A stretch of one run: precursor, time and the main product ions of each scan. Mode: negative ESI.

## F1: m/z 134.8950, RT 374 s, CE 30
134.866 ... 44 / 134.895 ... 999 /
134.916 ... 6 / 134.922 ... 7 /
134.940 ... 7

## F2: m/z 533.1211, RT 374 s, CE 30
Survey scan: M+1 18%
89.927 ... 753 / 201.042 ... 999

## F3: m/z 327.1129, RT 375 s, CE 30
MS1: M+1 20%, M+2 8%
50.959 ... 311 / 55.809 ... 311 /
113.505 ... 286 / 311.030 ... 999

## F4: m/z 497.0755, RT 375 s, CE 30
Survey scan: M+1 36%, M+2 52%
100.934 ... 59 / 274.881 ... 41 /
347.012 ... 44 / 461.099 ... 999 /
462.099 ... 174 / 479.116 ... 66

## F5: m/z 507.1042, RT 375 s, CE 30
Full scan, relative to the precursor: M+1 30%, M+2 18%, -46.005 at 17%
329.002 ... 43 / 461.099 ... 999 /
462.101 ... 153

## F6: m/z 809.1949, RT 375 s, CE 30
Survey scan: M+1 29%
97.032 ... 173 / 100.934 ... 346 /
241.012 ... 329 / 331.264 ... 227 /
443.084 ... 302 / 463.094 ... 228 /
483.101 ... 334 / 503.105 ... 218 /
543.115 ... 263 / 558.631 ... 175 /
563.132 ... 303 / 583.134 ... 999 /
603.136 ... 387

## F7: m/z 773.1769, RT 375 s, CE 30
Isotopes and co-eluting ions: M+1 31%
101.025 ... 45 / 116.929 ... 78 /
168.044 ... 67 / 279.234 ... 40 /
280.238 ... 57 / 281.249 ... 999 /
282.252 ... 87 / 283.264 ... 228 /
309.278 ... 80 / 367.058 ... 47 /
369.338 ... 95 / 370.341 ... 55 /
407.073 ... 62 / 447.084 ... 95 /
467.088 ... 202 / 487.096 ... 157 /
507.102 ... 144 / 527.109 ... 117 /
546.489 ... 44 / 547.114 ... 95 /
567.122 ... 176 / 587.128 ... 66 /
641.005 ... 79

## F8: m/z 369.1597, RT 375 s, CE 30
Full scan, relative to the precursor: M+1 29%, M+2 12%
168.990 ... 129 / 209.067 ... 45 /
323.153 ... 117 / 323.284 ... 44 /
323.333 ... 999

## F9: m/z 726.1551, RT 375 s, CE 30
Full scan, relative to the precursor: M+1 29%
200.904 ... 262 / 232.782 ... 313 /
239.165 ... 303 / 279.234 ... 515 /
281.250 ... 999 / 526.500 ... 259 /
552.439 ... 396 / 646.482 ... 748 /
680.624 ... 503

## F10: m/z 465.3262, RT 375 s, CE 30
61.989 ... 566 / 403.206 ... 29 /
407.234 ... 35 / 465.327 ... 999

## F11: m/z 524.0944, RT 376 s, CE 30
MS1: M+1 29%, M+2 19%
61.989 ... 999 / 116.144 ... 45 /
116.929 ... 190 / 220.193 ... 50 /
242.150 ... 48 / 391.235 ... 925 /
392.238 ... 353 / 431.331 ... 46 /
469.209 ... 81 / 505.321 ... 44

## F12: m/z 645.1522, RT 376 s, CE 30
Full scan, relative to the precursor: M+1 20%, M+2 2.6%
255.233 ... 125 / 319.053 ... 164 /
338.115 ... 126 / 339.063 ... 491 /
359.069 ... 647 / 379.078 ... 643 /
381.209 ... 514 / 399.082 ... 999 /
407.188 ... 558 / 419.090 ... 793 /
425.199 ... 476 / 439.096 ... 347 /
459.104 ... 490 / 479.108 ... 629 /
509.259 ... 160 / 511.172 ... 138 /
512.171 ... 266 / 513.170 ... 190 /
576.310 ... 487 / 627.525 ... 380

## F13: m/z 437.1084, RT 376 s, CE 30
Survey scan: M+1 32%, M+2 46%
78.959 ... 71 / 152.996 ... 541 /
241.218 ... 54 / 250.789 ... 42 /
255.232 ... 66 / 268.249 ... 50 /
269.034 ... 999 / 270.037 ... 71 /
315.718 ... 61 / 336.812 ... 56

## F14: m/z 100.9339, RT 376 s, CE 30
73.030 ... 13 / 100.934 ... 999

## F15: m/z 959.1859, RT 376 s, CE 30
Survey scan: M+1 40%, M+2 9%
493.045 ... 375 / 513.052 ... 502 /
533.060 ... 999 / 553.070 ... 766 /
563.743 ... 309 / 573.071 ... 864 /
593.082 ... 779 / 613.084 ... 723 /
633.092 ... 378 / 653.099 ... 605 /
673.109 ... 779 / 693.112 ... 936 /
713.116 ... 550 / 728.606 ... 287 /
733.127 ... 321

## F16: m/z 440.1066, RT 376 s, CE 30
60.078 ... 116 / 269.036 ... 445 /
271.031 ... 220 / 271.063 ... 999 /
272.066 ... 277 / 282.127 ... 211 /
303.088 ... 961 / 304.093 ... 153 /
342.148 ... 428 / 370.146 ... 308 /
397.208 ... 284 / 407.190 ... 431 /
408.189 ... 243

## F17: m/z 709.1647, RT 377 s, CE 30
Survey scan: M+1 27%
122.862 ... 57 / 132.853 ... 62 /
241.219 ... 95 / 242.219 ... 94 /
274.882 ... 95 / 323.051 ... 149 /
343.057 ... 303 / 363.062 ... 345 /
383.069 ... 559 / 388.968 ... 120 /
390.966 ... 96 / 403.075 ... 641 /
423.083 ... 637 / 424.083 ... 79 /
443.088 ... 985 / 444.091 ... 82 /
463.095 ... 853 / 464.096 ... 111 /
483.099 ... 348 / 503.109 ... 374 /
505.040 ... 70 / 523.115 ... 999 /
524.118 ... 90 / 541.255 ... 89 /
543.121 ... 279 / 583.301 ... 131

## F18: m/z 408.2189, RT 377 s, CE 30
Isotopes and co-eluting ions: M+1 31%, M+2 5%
64.949 ... 15 / 77.069 ... 17 /
118.135 ... 15 / 229.037 ... 19 /
272.094 ... 162 / 273.076 ... 105 /
284.142 ... 30 / 290.836 ... 17 /
306.728 ... 17 / 311.156 ... 76 /
312.139 ... 48 / 338.118 ... 52 /
338.163 ... 33 / 339.154 ... 78 /
340.134 ... 49 / 391.236 ... 142 /
408.220 ... 999

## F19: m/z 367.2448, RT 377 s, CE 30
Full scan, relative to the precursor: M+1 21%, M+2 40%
97.866 ... 620 / 231.066 ... 870 /
298.122 ... 999

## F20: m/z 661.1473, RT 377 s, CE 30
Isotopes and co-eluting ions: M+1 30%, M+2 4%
103.040 ... 694 / 125.104 ... 303 /
148.038 ... 265 / 177.106 ... 301 /
271.066 ... 281 / 298.991 ... 306 /
311.033 ... 336 / 328.939 ... 332 /
331.038 ... 890 / 332.044 ... 358 /
406.350 ... 326 / 407.192 ... 354 /
415.080 ... 732 / 416.083 ... 289 /
475.100 ... 726 / 495.101 ... 418 /
496.111 ... 336 / 511.168 ... 999 /
512.178 ... 354 / 530.176 ... 384

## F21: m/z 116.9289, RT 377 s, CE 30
99.926 ... 20 / 116.929 ... 999

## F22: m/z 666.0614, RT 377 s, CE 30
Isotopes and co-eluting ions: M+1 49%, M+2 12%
74.009 ... 43 / 86.025 ... 6 /
143.073 ... 27 / 238.825 ... 6 /
255.233 ... 19 / 297.242 ... 9 /
346.922 ... 7 / 367.298 ... 9 /
620.059 ... 8 / 636.066 ... 10 /
666.062 ... 999

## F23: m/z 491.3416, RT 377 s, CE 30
433.264 ... 999 / 434.268 ... 137

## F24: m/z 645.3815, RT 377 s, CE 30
240.907 ... 19 / 271.066 ... 15 /
319.059 ... 20 / 339.064 ... 34 /
359.070 ... 34 / 379.075 ... 38 /
381.211 ... 47 / 399.083 ... 76 /
407.190 ... 68 / 408.192 ... 21 /
419.092 ... 70 / 425.201 ... 63 /
426.190 ... 18 / 439.096 ... 39 /
459.103 ... 39 / 479.109 ... 56 /
513.169 ... 33 / 548.316 ... 21 /
576.309 ... 25 / 627.521 ... 51 /
645.383 ... 999

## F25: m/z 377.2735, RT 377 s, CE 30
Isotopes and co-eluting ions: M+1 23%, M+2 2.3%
52.151 ... 999 / 53.431 ... 909 /
65.583 ... 871 / 80.426 ... 929 /
114.076 ... 949 / 191.100 ... 824

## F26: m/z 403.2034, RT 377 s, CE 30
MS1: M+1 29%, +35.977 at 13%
253.023 ... 61 / 269.034 ... 459 /
270.036 ... 430 / 271.032 ... 999 /
272.035 ... 53 / 319.110 ... 199 /
345.127 ... 102 / 360.150 ... 228 /
388.181 ... 214 / 403.204 ... 835

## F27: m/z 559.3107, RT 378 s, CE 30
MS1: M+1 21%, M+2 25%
232.138 ... 130 / 277.218 ... 999 /
391.237 ... 159 / 557.035 ... 139

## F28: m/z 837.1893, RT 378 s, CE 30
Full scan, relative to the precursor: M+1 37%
116.929 ... 268 / 173.049 ... 267 /
283.266 ... 292 / 431.067 ... 287 /
451.079 ... 305 / 471.083 ... 671 /
491.092 ... 726 / 511.093 ... 999 /
531.103 ... 961 / 551.108 ... 832 /
571.117 ... 678 / 591.122 ... 364 /
611.127 ... 879 / 631.136 ... 829 /
786.661 ... 350 / 798.880 ... 246

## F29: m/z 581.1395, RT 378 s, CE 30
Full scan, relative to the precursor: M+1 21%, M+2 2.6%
61.989 ... 266 / 78.960 ... 310 /
100.934 ... 131 / 116.929 ... 608 /
117.929 ... 147 / 141.961 ... 260 /
152.996 ... 999 / 196.896 ... 180 /
205.932 ... 135 / 235.917 ... 142 /
236.926 ... 132 / 255.235 ... 112 /
283.265 ... 357 / 284.270 ... 116 /
295.057 ... 138 / 315.063 ... 126 /
335.070 ... 189 / 355.078 ... 401 /
375.085 ... 364 / 395.091 ... 232 /
407.236 ... 114 / 415.093 ... 113 /
435.098 ... 111 / 503.194 ... 196 /
520.193 ... 166 / 534.139 ... 131 /
535.136 ... 258 / 544.216 ... 143

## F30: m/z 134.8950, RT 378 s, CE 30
134.867 ... 36 / 134.895 ... 999 /
134.916 ... 6 / 134.922 ... 7 /
134.940 ... 6

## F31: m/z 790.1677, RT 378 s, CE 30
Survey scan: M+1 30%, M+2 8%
102.081 ... 270 / 116.929 ... 999 /
135.821 ... 272 / 194.839 ... 265 /
255.235 ... 855 / 281.250 ... 763 /
283.264 ... 410 / 431.201 ... 438 /
614.130 ... 312 / 709.895 ... 298

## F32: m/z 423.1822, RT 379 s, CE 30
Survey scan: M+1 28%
93.921 ... 27 / 379.189 ... 30 /
423.180 ... 999

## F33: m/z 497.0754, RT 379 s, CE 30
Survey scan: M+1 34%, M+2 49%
274.883 ... 87 / 346.923 ... 45 /
347.013 ... 48 / 461.016 ... 53 /
461.099 ... 999 / 462.098 ... 170 /
479.119 ... 46

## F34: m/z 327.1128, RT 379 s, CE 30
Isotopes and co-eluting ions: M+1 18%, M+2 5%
149.040 ... 382 / 161.088 ... 397 /
196.163 ... 354 / 281.285 ... 317 /
311.028 ... 999

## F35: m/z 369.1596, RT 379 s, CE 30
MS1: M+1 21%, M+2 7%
104.065 ... 45 / 168.990 ... 174 /
209.067 ... 73 / 323.155 ... 109 /
323.333 ... 999

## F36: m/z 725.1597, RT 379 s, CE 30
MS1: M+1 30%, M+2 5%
101.025 ... 313 / 103.040 ... 381 /
140.039 ... 321 / 152.997 ... 388 /
225.032 ... 251 / 256.846 ... 277 /
279.234 ... 535 / 281.251 ... 999 /
355.041 ... 310 / 375.043 ... 362 /
395.052 ... 301 / 520.109 ... 399 /
535.446 ... 283 / 539.116 ... 638 /
540.119 ... 395 / 680.625 ... 613

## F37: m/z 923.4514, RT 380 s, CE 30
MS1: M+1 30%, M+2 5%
245.130 ... 122 / 262.157 ... 44 /
303.233 ... 58 / 361.226 ... 48 /
392.201 ... 115 / 393.203 ... 49 /
409.225 ... 58 / 410.228 ... 43 /
491.271 ... 47 / 492.277 ... 60 /
508.298 ... 41 / 607.366 ... 58 /
608.362 ... 68 / 638.337 ... 101 /
639.340 ... 104 / 655.361 ... 182 /
656.366 ... 276 / 657.371 ... 91 /
884.476 ... 331 / 885.477 ... 999 /
886.480 ... 359 / 887.482 ... 243

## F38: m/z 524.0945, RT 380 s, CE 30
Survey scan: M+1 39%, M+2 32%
61.989 ... 761 / 116.929 ... 138 /
390.972 ... 43 / 391.235 ... 999 /
392.237 ... 303 / 469.213 ... 50

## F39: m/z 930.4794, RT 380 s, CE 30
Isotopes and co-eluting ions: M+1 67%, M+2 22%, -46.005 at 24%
116.929 ... 619 / 117.929 ... 44 /
227.119 ... 48 / 245.130 ... 114 /
262.155 ... 46 / 392.201 ... 109 /
409.224 ... 79 / 491.269 ... 83 /
508.292 ... 60 / 607.365 ... 63 /
638.339 ... 147 / 655.363 ... 361 /
656.366 ... 63 / 884.257 ... 59 /
884.473 ... 999 / 885.478 ... 202

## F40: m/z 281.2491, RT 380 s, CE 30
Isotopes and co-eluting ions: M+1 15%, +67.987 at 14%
89.951 ... 25 / 281.249 ... 999

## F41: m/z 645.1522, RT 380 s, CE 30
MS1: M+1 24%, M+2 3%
117.057 ... 121 / 122.104 ... 116 /
241.217 ... 159 / 255.234 ... 250 /
271.062 ... 238 / 299.052 ... 125 /
312.138 ... 188 / 319.058 ... 188 /
338.116 ... 267 / 339.063 ... 286 /
359.069 ... 636 / 379.077 ... 504 /
381.207 ... 610 / 386.780 ... 134 /
399.083 ... 999 / 407.188 ... 913 /
409.203 ... 156 / 419.090 ... 867 /
425.195 ... 865 / 439.095 ... 481 /
459.105 ... 271 / 479.110 ... 521 /
509.257 ... 197 / 511.174 ... 165 /
512.172 ... 784 / 513.168 ... 316 /
576.306 ... 583 / 627.519 ... 889

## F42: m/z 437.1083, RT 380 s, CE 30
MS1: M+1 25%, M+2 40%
152.996 ... 479 / 241.215 ... 67 /
269.035 ... 999 / 329.884 ... 71

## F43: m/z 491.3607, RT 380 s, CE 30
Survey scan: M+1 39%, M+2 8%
433.264 ... 999 / 434.266 ... 149

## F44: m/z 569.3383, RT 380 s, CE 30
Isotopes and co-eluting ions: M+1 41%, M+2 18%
391.235 ... 999 / 392.236 ... 102 /
505.324 ... 44 / 523.334 ... 44

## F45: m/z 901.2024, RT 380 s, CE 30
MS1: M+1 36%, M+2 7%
116.929 ... 309 / 145.147 ... 146 /
216.894 ... 136 / 224.146 ... 169 /
446.462 ... 160 / 475.075 ... 185 /
495.086 ... 329 / 515.089 ... 548 /
535.097 ... 629 / 555.103 ... 999 /
575.111 ... 627 / 595.108 ... 679 /
615.118 ... 332 / 635.125 ... 292 /
655.130 ... 623 / 675.141 ... 567 /
695.150 ... 271 / 795.707 ... 159 /
842.536 ... 312

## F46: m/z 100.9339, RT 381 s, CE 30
73.030 ... 13 / 100.934 ... 999

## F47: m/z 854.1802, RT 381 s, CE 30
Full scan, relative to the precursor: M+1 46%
98.071 ... 253 / 100.973 ... 203 /
108.880 ... 230 / 134.895 ... 270 /
283.265 ... 472 / 297.703 ... 240 /
303.235 ... 999 / 316.953 ... 216 /
496.027 ... 232 / 572.404 ... 223

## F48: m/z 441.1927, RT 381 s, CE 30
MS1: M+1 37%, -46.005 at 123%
93.089 ... 55 / 232.047 ... 64 /
289.072 ... 68 / 397.205 ... 348 /
398.144 ... 71 / 441.193 ... 999

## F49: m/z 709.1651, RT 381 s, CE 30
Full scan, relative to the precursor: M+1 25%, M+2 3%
152.996 ... 77 / 241.219 ... 267 /
242.221 ... 195 / 255.234 ... 166 /
256.238 ... 126 / 274.882 ... 196 /
279.233 ... 81 / 343.055 ... 132 /
363.064 ... 320 / 383.069 ... 439 /
388.971 ... 213 / 390.968 ... 142 /
403.076 ... 540 / 423.083 ... 648 /
424.085 ... 94 / 443.089 ... 876 /
444.098 ... 71 / 463.097 ... 937 /
464.099 ... 95 / 483.103 ... 534 /
503.110 ... 312 / 523.116 ... 999 /
524.123 ... 81 / 530.048 ... 75 /
541.254 ... 209 / 542.948 ... 73 /
543.122 ... 289 / 583.298 ... 183

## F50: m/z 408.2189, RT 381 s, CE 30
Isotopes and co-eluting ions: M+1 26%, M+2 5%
131.147 ... 13 / 135.963 ... 12 /
137.116 ... 12 / 141.827 ... 11 /
160.906 ... 14 / 202.260 ... 13 /
272.094 ... 173 / 273.077 ... 108 /
275.876 ... 13 / 284.140 ... 28 /
301.217 ... 11 / 311.156 ... 100 /
312.138 ... 47 / 324.125 ... 19 /
338.112 ... 56 / 338.162 ... 38 /
339.156 ... 69 / 340.133 ... 35 /
391.236 ... 181 / 408.221 ... 999

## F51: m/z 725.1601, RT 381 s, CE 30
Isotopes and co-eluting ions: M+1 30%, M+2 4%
152.997 ... 214 / 173.181 ... 191 /
279.235 ... 473 / 281.251 ... 999 /
520.110 ... 239 / 539.115 ... 239 /
540.107 ... 190 / 546.485 ... 187 /
680.627 ... 217

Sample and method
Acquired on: Thermo Orbitrap Exploris 120
Preparation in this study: Milk culture extracted with methanol and methyl tert-butyl ether, filtered 0.22 um; reversed-phase UHPLC (HSS T3) on Orbitrap, full scan m/z 70-1050, positive and negative ESI; Compound Discoverer.
Group: thermophile
Treatment: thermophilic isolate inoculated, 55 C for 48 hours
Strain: isolate CR2
Material: sterilized milk culture
Method: negative ion mode
Dataset: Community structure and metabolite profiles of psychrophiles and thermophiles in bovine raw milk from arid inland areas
